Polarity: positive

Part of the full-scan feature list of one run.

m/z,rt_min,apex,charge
468.400,15.61,2.3e1,-
352.313,15.61,1.3e1,-
313.239,15.61,1.2e1,-
611.189,15.61,8.1e0,-
628.211,15.61,7.1e0,-
399.332,15.63,8.1e0,-
142.097,15.63,5.1e0,-
184.989,15.64,2.5e1,-
145.957,15.64,2.3e1,-
454.384,15.64,2.3e1,-
357.268,15.64,1.4e1,-
619.439,15.64,1.3e1,-
658.516,15.66,2.5e1,-
201.132,15.66,4.1e0,-
141.984,15.68,1.7e1,-
113.018,15.68,1.1e1,-
108.519,15.68,1.0e1,-
394.350,15.69,1.1e1,-
424.363,15.73,2.2e1,-
610.194,15.73,1.8e1,-
452.385,15.73,1.6e1,-
379.309,15.73,1.5e1,-
632.455,15.73,5.1e0,-
195.127,15.75,1.6e1,-
186.990,15.75,1.2e1,-
349.298,15.75,9.1e0,-
336.302,15.76,2.3e1,-
454.375,15.76,2.3e1,-
410.352,15.76,1.9e1,-
195.123,15.76,1.7e1,-
715.209,15.76,1.5e1,-
774.588,15.76,5.1e0,-
536.165,15.78,2.3e1,-
391.290,15.80,2.4e1,-
149.025,15.80,1.9e1,-
702.543,15.80,1.8e1,-
357.275,15.80,1.3e1,-
746.564,15.80,1.1e1,-
422.364,15.80,8.1e0,-
386.256,15.80,7.1e0,-
578.570,15.80,4.1e0,-
105.956,15.81,2.2e1,-
182.966,15.81,1.6e1,-
112.519,15.81,7.7e0,-
678.257,15.81,6.6e0,-
270.278,15.83,1.9e1,-
716.215,15.83,1.3e1,-
283.276,15.83,1.1e1,-
136.023,15.83,1.0e1,-
684.213,15.83,8.1e0,-
100.079,15.83,6.1e0,-
188.957,15.85,1.3e1,-
540.444,15.85,1.1e1,-
279.240,15.85,8.1e0,-
482.415,15.86,2.8e1,-
485.391,15.86,2.3e1,-
556.452,15.86,2.0e1,-
284.917,15.86,9.1e0,-
571.461,15.88,1.7e1,-
686.192,15.88,8.8e0,-
297.092,15.88,7.1e0,-
173.078,15.90,6.6e0,-
422.384,15.90,6.1e0,-
171.105,15.90,5.1e0,-
688.529,15.90,4.1e0,-
658.518,15.92,2.1e1,-
600.483,15.92,1.5e1,-
140.998,15.92,1.3e1,-
141.989,15.92,9.1e0,-
393.302,15.92,6.1e0,-
617.477,15.92,5.1e0,-
614.488,15.93,2.5e1,-
572.447,15.93,2.3e1,-
170.100,15.93,1.8e1,-
182.962,15.93,9.1e0,-
141.963,15.93,7.2e0,-
926.269,15.93,7.1e0,-
319.292,15.93,5.1e0,-
512.417,15.95,2.2e1,-
439.373,15.95,1.2e1,-
429.327,15.95,1.0e1,-
124.087,15.95,9.6e0,-
148.938,15.95,4.1e0,-
498.407,15.97,2.2e1,-
273.169,15.97,1.4e1,-
295.224,15.97,9.1e0,-
529.417,15.98,1.8e1,-
256.267,16.00,8.1e0,-
182.197,16.00,6.6e0,-
482.411,16.02,2.6e1,-
536.180,16.02,2.0e1,-
610.190,16.02,1.9e1,-
702.557,16.02,1.4e1,-
322.291,16.02,6.1e0,-
171.101,16.02,4.1e0,-
527.433,16.03,1.2e1,-
101.968,16.03,1.1e1,-
130.164,16.03,7.1e0,-
424.365,16.05,2.1e1,-
484.845,16.05,4.1e0,-
